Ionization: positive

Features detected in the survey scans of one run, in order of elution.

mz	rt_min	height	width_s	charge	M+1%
450.394	16.03	8.4e1	6	-	-
476.413	16.03	7.7e1	9	-	-
448.383	16.03	6.6e1	16	-	-
338.339	16.03	5.6e1	7	-	-
690.689	16.03	5.2e1	3	-	-
672.647	16.03	4.5e1	4	-	-
406.347	16.03	3.9e1	8	-	-
549.512	16.04	1.0e2	8	-	-
539.529	16.04	1.0e2	4	-	-
577.546	16.04	9.7e1	16	-	-
688.679	16.04	5.3e1	6	-	-
284.911	16.04	4.8e1	14	-	-
420.351	16.04	4.2e1	4	-	-
565.443	16.04	3.9e1	5	-	-
366.318	16.05	9.9e1	8	-	-
335.279	16.05	9.7e1	27	-	-
379.308	16.05	9.7e1	3	-	-
553.546	16.05	9.5e1	6	-	-
443.334	16.05	9.4e1	10	-	-
518.463	16.05	9.4e1	30	-	-
512.521	16.05	8.9e1	11	-	-
479.434	16.05	8.6e1	5	-	-
662.648	16.05	8.4e1	5	-	-
408.365	16.05	7.2e1	7	-	-
516.451	16.05	6.6e1	8	-	-
470.464	16.05	6.4e1	10	-	-
409.350	16.05	5.9e1	6	-	-
619.435	16.05	5.0e1	4	-	-
631.599	16.05	4.3e1	6	-	-
431.335	16.05	4.3e1	10	-	-
653.561	16.05	4.3e1	5	-	-
556.587	16.05	3.7e1	4	-	-
245.880	16.05	3.4e1	4	-	-
145.958	16.05	3.4e1	7	-	-
395.334	16.05	3.2e1	5	-	-
588.547	16.06	1.3e2	41	-	-
504.447	16.06	8.6e1	9	-	-
421.350	16.06	7.6e1	25	-	-
461.378	16.06	7.6e1	3	-	-
515.416	16.06	7.3e1	4	-	-
559.496	16.06	7.3e1	3	-	-
501.416	16.06	7.0e1	13	-	-
609.619	16.06	5.5e1	7	-	-
623.623	16.06	5.4e1	9	-	-
644.499	16.06	5.1e1	7	-	-
349.292	16.06	4.5e1	4	-	-
527.541	16.06	4.2e1	2	-	-
369.312	16.06	3.5e1	4	-	-
560.511	16.06	1.2e2	29	-	-
615.513	16.06	1.1e2	3	-	-
149.024	16.06	5.9e1	47	-	-
502.428	16.06	5.5e1	4	-	-
588.413	16.06	4.1e1	13	-	-
521.474	16.07	1.1e2	11	-	-
525.519	16.07	9.6e1	4	-	-
650.651	16.07	8.6e1	12	-	-
467.430	16.07	8.1e1	9	-	-
427.386	16.07	7.6e1	9	-	-
367.313	16.07	6.7e1	7	-	-
660.505	16.07	6.5e1	5	-	-
643.555	16.07	6.5e1	4	-	-
355.289	16.07	6.0e1	4	-	-
638.663	16.07	5.5e1	5	-	-
529.424	16.08	1.2e2	13	-	-
681.449	16.08	1.2e2	6	-	-
565.549	16.08	1.1e2	6	-	-
632.610	16.08	1.0e2	7	-	-
553.406	16.08	9.1e1	5	-	-
585.490	16.08	8.1e1	9	-	-
649.643	16.08	6.5e1	5	-	-
457.358	16.08	5.9e1	4	-	-
460.374	16.08	5.7e1	3	-	-
500.402	16.08	5.1e1	8	-	-
291.258	16.08	4.8e1	4	-	-
103.958	16.08	4.2e1	29	-	-
402.288	16.08	4.1e1	10	-	-
674.488	16.08	4.1e1	5	-	-
713.616	16.08	4.0e1	5	-	-
494.815	16.08	3.3e1	4	-	-
596.615	16.09	7.8e1	14	-	-
481.448	16.09	7.3e1	6	-	-
624.643	16.09	6.4e1	5	-	-
407.332	16.09	4.9e1	3	-	-
426.395	16.10	9.6e1	9	-	-
443.337	16.10	8.7e1	10	-	-
509.484	16.10	8.6e1	8	-	-
499.408	16.10	8.3e1	10	-	-
368.311	16.10	6.4e1	5	-	-
569.476	16.10	5.6e1	6	-	-
690.693	16.10	4.4e1	5	-	-
678.252	16.10	3.4e1	10	-	-
543.445	16.11	9.4e1	14	-	-
436.381	16.11	8.6e1	13	-	-
511.494	16.11	8.4e1	8	-	-
380.330	16.11	8.0e1	27	-	-
635.605	16.11	7.6e1	7	-	-
609.603	16.11	6.0e1	7	-	-
514.419	16.11	4.7e1	5	-	-
215.128	16.11	3.5e1	5	-	-
529.433	16.12	1.2e2	9	-	-
545.474	16.12	1.0e2	13	-	-
525.510	16.12	9.4e1	7	-	-
648.642	16.12	9.0e1	14	-	-
553.551	16.12	8.6e1	14	-	-
473.371	16.12	8.5e1	9	-	-
490.428	16.12	7.1e1	9	-	-
354.285	16.12	5.0e1	4	-	-
497.397	16.12	4.5e1	3	-	-
341.277	16.12	4.3e1	3	-	-
597.621	16.12	3.8e1	13	-	-
569.597	16.12	3.4e1	4	-	-
535.490	16.12	1.1e2	5	-	-
565.542	16.12	1.1e2	5	-	-
615.503	16.12	1.1e2	5	-	-
507.461	16.12	9.8e1	11	-	-
559.483	16.12	8.6e1	3	-	-
660.631	16.12	7.8e1	8	-	-
568.479	16.12	6.9e1	4	-	-
450.399	16.12	6.8e1	3	-	-
429.320	16.12	6.7e1	7	-	-
629.569	16.12	6.6e1	3	-	-
641.554	16.12	6.4e1	9	-	-
707.486	16.12	4.7e1	5	-	-
555.576	16.12	4.6e1	5	-	-
610.187	16.12	3.7e1	8	-	-
711.605	16.12	3.5e1	8	-	-
686.193	16.12	3.2e1	3	-	-
557.466	16.13	9.2e1	11	-	-
503.419	16.13	9.1e1	12	-	-
477.405	16.13	8.4e1	2	-	-
617.582	16.13	7.1e1	11	-	-
217.106	16.13	5.9e1	25	-	-
474.387	16.13	5.6e1	6	-	-
434.376	16.13	5.5e1	8	-	-
444.356	16.13	4.3e1	4	-	-
758.597	16.13	3.9e1	10	-	-
359.238	16.13	3.7e1	4	-	-
406.350	16.13	3.6e1	7	-	-
112.089	16.13	3.2e1	16	-	-
521.482	16.14	1.0e2	7	-	-
561.509	16.14	9.4e1	37	-	-
624.624	16.14	8.4e1	4	-	-
530.454	16.14	7.8e1	6	-	-
464.405	16.14	6.5e1	4	-	-
596.509	16.14	5.5e1	3	-	-
790.603	16.14	5.3e1	23	-	-
542.557	16.14	4.1e1	18	-	-
382.336	16.14	3.5e1	6	-	-
384.357	16.14	3.5e1	6	-	-
351.273	16.14	3.2e1	14	-	-
533.468	16.15	1.1e2	9	-	-
547.482	16.15	1.1e2	3	-	-
527.437	16.15	1.0e2	5	-	-
605.571	16.15	9.4e1	11	-	-
481.439	16.15	8.4e1	14	-	-
461.381	16.15	7.6e1	6	-	-
415.303	16.15	6.9e1	8	-	-
533.373	16.15	6.7e1	10	-	-
673.560	16.15	6.1e1	4	-	-
541.550	16.15	4.6e1	4	-	-
420.359	16.15	4.4e1	5	-	-
788.617	16.15	3.8e1	6	-	-
572.448	16.16	1.2e2	4	-	-
611.522	16.16	5.3e1	4	-	-
660.490	16.16	5.3e1	4	-	-
675.650	16.16	5.2e1	5	-	-
658.631	16.16	4.8e1	14	-	-
215.123	16.16	3.6e1	5	-	-
508.479	16.17	1.3e2	13	-	-
512.414	16.17	1.1e2	12	-	-
587.508	16.17	1.1e2	6	-	-
603.557	16.17	1.0e2	7	-	-
491.424	16.17	9.5e1	16	-	-
656.562	16.17	9.2e1	5	-	-
526.536	16.17	8.7e1	27	-	-
518.455	16.17	7.7e1	6	-	-
575.425	16.17	6.4e1	15	-	-
371.276	16.17	5.6e1	6	-	-
486.397	16.17	4.9e1	5	-	-
569.573	16.17	4.8e1	5	-	-
412.387	16.17	4.7e1	9	-	-
663.646	16.17	4.1e1	4	-	-
680.703	16.17	3.5e1	9	-	-
424.374	16.18	1.2e2	5	-	-
622.615	16.18	1.1e2	8	-	-
479.425	16.18	1.0e2	12	-	-
555.458	16.18	7.8e1	5	-	-
469.441	16.18	6.1e1	6	-	-
313.236	16.18	5.7e1	8	-	-
653.561	16.18	5.2e1	5	-	-
460.376	16.18	5.2e1	6	-	-
486.390	16.18	5.1e1	5	-	-
674.666	16.18	4.8e1	4	-	-
103.959	16.18	4.6e1	8	-	-
368.314	16.18	4.5e1	5	-	-
686.201	16.18	3.8e1	7	-	-
537.510	16.18	1.2e2	14	-	-
480.437	16.18	1.2e2	8	-	-
608.595	16.18	1.1e2	4	-	-
560.518	16.18	1.1e2	5	-	-
582.585	16.18	1.0e2	8	-	-
449.382	16.18	1.0e2	26	-	-
567.561	16.18	9.8e1	16	-	-
579.560	16.18	9.7e1	4	-	-
557.458	16.18	9.7e1	4	-	-
613.523	16.18	8.8e1	4	-	-
581.582	16.18	8.2e1	7	-	-
541.442	16.18	7.7e1	13	-	-
471.366	16.18	6.5e1	21	-	-
353.288	16.18	5.0e1	12	-	-
141.986	16.18	4.6e1	7	-	-
381.325	16.18	4.6e1	4	-	-
704.705	16.18	4.1e1	9	-	-
751.515	16.18	4.1e1	6	-	-
102.094	16.18	3.9e1	5	-	-
382.342	16.18	3.7e1	5	-	-
229.143	16.18	3.4e1	6	-	-
487.380	16.19	1.1e2	13	-	-
575.532	16.19	8.4e1	7	-	-
425.374	16.19	8.1e1	12	-	-
453.414	16.19	6.7e1	4	-	-
728.622	16.19	5.7e1	5	-	-
511.404	16.19	4.4e1	3	-	-
645.509	16.19	4.3e1	3	-	-
322.299	16.19	3.8e1	8	-	-
678.258	16.19	3.6e1	5	-	-
556.579	16.19	3.5e1	5	-	-
527.547	16.19	3.3e1	3	-	-
465.406	16.20	1.0e2	25	-	-
642.569	16.20	9.8e1	11	-	-
558.495	16.20	8.0e1	5	-	-
422.367	16.20	7.7e1	10	-	-
434.370	16.20	5.4e1	6	-	-
484.491	16.20	4.8e1	2	-	-
582.479	16.20	4.6e1	5	-	-
352.309	16.20	4.1e1	5	-	-
591.397	16.20	3.3e1	5	-	-
694.699	16.20	3.3e1	7	-	-
644.498	16.21	6.3e1	6	-	-
547.387	16.21	4.8e1	4	-	-
702.689	16.21	4.1e1	6	-	-
535.489	16.22	1.1e2	4	-	-
499.401	16.22	8.2e1	12	-	-
597.509	16.22	6.7e1	8	-	-
568.471	16.22	6.7e1	7	-	-
700.675	16.22	3.3e1	5	-	-
598.532	16.23	1.1e2	4	-	-
366.320	16.23	1.1e2	29	-	-
513.424	16.23	1.1e2	4	-	-
480.446	16.23	9.6e1	12	-	-
532.481	16.23	9.2e1	3	-	-
436.388	16.23	8.0e1	4	-	-
630.601	16.23	7.6e1	7	-	-
462.397	16.23	6.0e1	9	-	-
489.343	16.23	5.7e1	4	-	-
669.578	16.23	5.3e1	4	-	-
574.533	16.24	1.1e2	8	-	-
423.359	16.24	1.1e2	6	-	-
589.533	16.24	9.1e1	9	-	-
746.578	16.24	7.8e1	7	1	73
660.641	16.24	7.7e1	5	-	-
512.520	16.24	7.3e1	14	-	-
488.414	16.24	5.5e1	3	-	-
632.614	16.24	1.0e2	7	-	-
644.609	16.24	7.7e1	12	1	52
450.404	16.24	7.3e1	8	-	-
707.495	16.24	5.0e1	5	-	-
666.693	16.24	4.0e1	11	-	-
791.604	16.24	3.8e1	10	-	-
588.544	16.25	1.2e2	12	-	-
615.515	16.25	1.2e2	5	-	-
602.559	16.25	1.2e2	23	-	-
391.290	16.25	9.6e1	34	-	-
437.377	16.25	9.0e1	6	-	-
603.550	16.25	8.5e1	3	-	-
633.597	16.25	6.5e1	6	-	-
467.433	16.25	6.2e1	5	-	-
547.412	16.25	5.7e1	3	-	-
368.310	16.25	5.7e1	5	-	-
353.291	16.25	4.8e1	6	-	-
740.648	16.25	4.1e1	6	-	-
536.169	16.25	3.3e1	4	-	-
620.607	16.26	1.1e2	39	-	-
477.413	16.26	9.5e1	9	-	-
599.504	16.26	9.4e1	4	-	-
684.596	16.26	8.0e1	15	-	-
595.594	16.26	7.4e1	18	-	-
659.521	16.26	7.3e1	14	-	-
650.641	16.26	7.3e1	2	-	-
497.474	16.26	5.8e1	6	-	-
678.268	16.26	3.6e1	5	-	-
549.506	16.27	1.2e2	10	-	-
521.474	16.27	1.0e2	6	-	-
648.632	16.27	9.9e1	6	-	-
569.479	16.27	8.0e1	6	-	-
596.611	16.27	7.1e1	2	-	-
630.477	16.27	6.4e1	6	-	-
355.294	16.27	6.2e1	12	-	-
486.391	16.27	5.7e1	2	-	-
365.285	16.27	5.2e1	7	-	-
375.267	16.27	3.4e1	4	-	-
628.544	16.28	1.2e2	3	-	-
509.480	16.28	8.9e1	9	-	-
539.525	16.28	8.9e1	8	-	-
411.359	16.28	8.2e1	30	-	-
495.454	16.28	8.1e1	5	-	-
501.408	16.28	7.9e1	15	-	-
489.411	16.28	7.5e1	6	-	-
559.492	16.28	7.2e1	6	-	-
102.085	16.28	6.0e1	6	-	-
412.379	16.28	5.8e1	8	-	-
730.558	16.28	4.8e1	3	-	-
349.290	16.28	4.7e1	3	-	-
571.474	16.29	1.2e2	13	-	-
441.367	16.29	1.1e2	4	-	-
517.437	16.29	9.8e1	7	-	-
672.527	16.29	6.7e1	11	-	-
610.522	16.29	6.6e1	5	-	-
663.470	16.29	5.4e1	6	-	-
608.608	16.29	1.2e2	11	-	-
642.214	16.29	9.4e1	5	-	-
616.462	16.29	7.6e1	8	-	-
502.427	16.29	6.5e1	4	-	-
368.317	16.29	6.3e1	4	-	-
462.403	16.29	6.2e1	6	-	-
371.105	16.29	5.6e1	4	-	-
618.588	16.30	1.3e2	31	-	-
335.280	16.30	1.3e2	42	-	-
593.574	16.30	9.5e1	5	-	-
463.395	16.30	9.5e1	34	-	-
532.468	16.30	9.3e1	5	-	-
643.215	16.30	6.3e1	4	-	-
609.604	16.30	6.0e1	3	-	-
639.556	16.30	5.4e1	5	-	-
322.291	16.30	4.4e1	8	-	-
674.496	16.30	4.3e1	3	-	-
563.526	16.31	9.9e1	4	-	-
450.394	16.31	7.4e1	3	-	-
446.345	16.31	6.8e1	6	-	-
378.308	16.31	4.7e1	11	-	-
652.673	16.31	4.2e1	5	-	-
733.580	16.31	4.2e1	5	-	-
513.414	16.32	1.1e2	11	-	-
480.431	16.32	1.1e2	5	-	-
568.583	16.32	1.1e2	10	-	-
622.624	16.32	1.1e2	11	-	-
473.374	16.32	9.7e1	14	-	-
477.405	16.32	9.5e1	4	-	-
493.445	16.32	9.5e1	20	-	-
481.447	16.32	7.6e1	4	-	-
662.654	16.32	7.5e1	6	-	-
504.443	16.32	7.1e1	4	-	-
488.394	16.32	6.0e1	4	-	-
363.287	16.32	5.6e1	10	-	-
1013.717	16.32	4.1e1	4	-	-
475.398	16.33	8.9e1	19	-	-
575.529	16.33	8.5e1	5	-	-
461.386	16.33	8.3e1	5	-	-
540.450	16.33	7.9e1	13	-	-
146.983	16.33	7.6e1	93	-	-
433.345	16.33	7.4e1	7	-	-
698.615	16.33	7.2e1	6	-	-
544.483	16.33	6.4e1	8	-	-
354.293	16.33	6.4e1	7	-	-
434.373	16.33	6.0e1	6	-	-
533.361	16.33	5.8e1	6	-	-
674.651	16.33	5.6e1	5	-	-
427.393	16.33	5.3e1	6	-	-
420.356	16.33	4.7e1	15	-	-
611.183	16.33	4.0e1	5	-	-
745.582	16.33	4.0e1	4	-	-
680.694	16.33	3.7e1	4	-	-
608.597	16.34	1.2e2	7	-	-
702.547	16.34	1.2e2	11	1	60
616.573	16.34	9.8e1	9	-	-
540.541	16.34	9.6e1	7	-	-
539.533	16.34	8.3e1	4	-	-
490.425	16.34	7.6e1	4	-	-
676.662	16.34	5.9e1	5	-	-
502.423	16.34	5.9e1	5	-	-
511.396	16.34	5.4e1	3	-	-
452.406	16.35	1.1e2	16	-	-
494.460	16.35	1.1e2	6	-	-
579.558	16.35	1.0e2	15	-	-
437.382	16.35	1.0e2	5	-	-
616.469	16.35	1.0e2	8	-	-
589.535	16.35	9.2e1	6	-	-
492.444	16.35	9.1e1	10	-	-
546.499	16.35	8.9e1	2	-	-
478.429	16.35	8.5e1	31	-	-
448.383	16.35	7.7e1	12	-	-
377.299	16.35	7.7e1	18	-	-
597.502	16.35	7.1e1	6	-	-
489.337	16.35	6.8e1	5	-	-
426.389	16.35	6.1e1	6	-	-
393.314	16.35	6.0e1	4	-	-
688.665	16.35	4.2e1	7	-	-
569.583	16.35	4.0e1	5	-	-
370.339	16.35	3.2e1	5	-	-
582.584	16.35	1.1e2	7	-	-
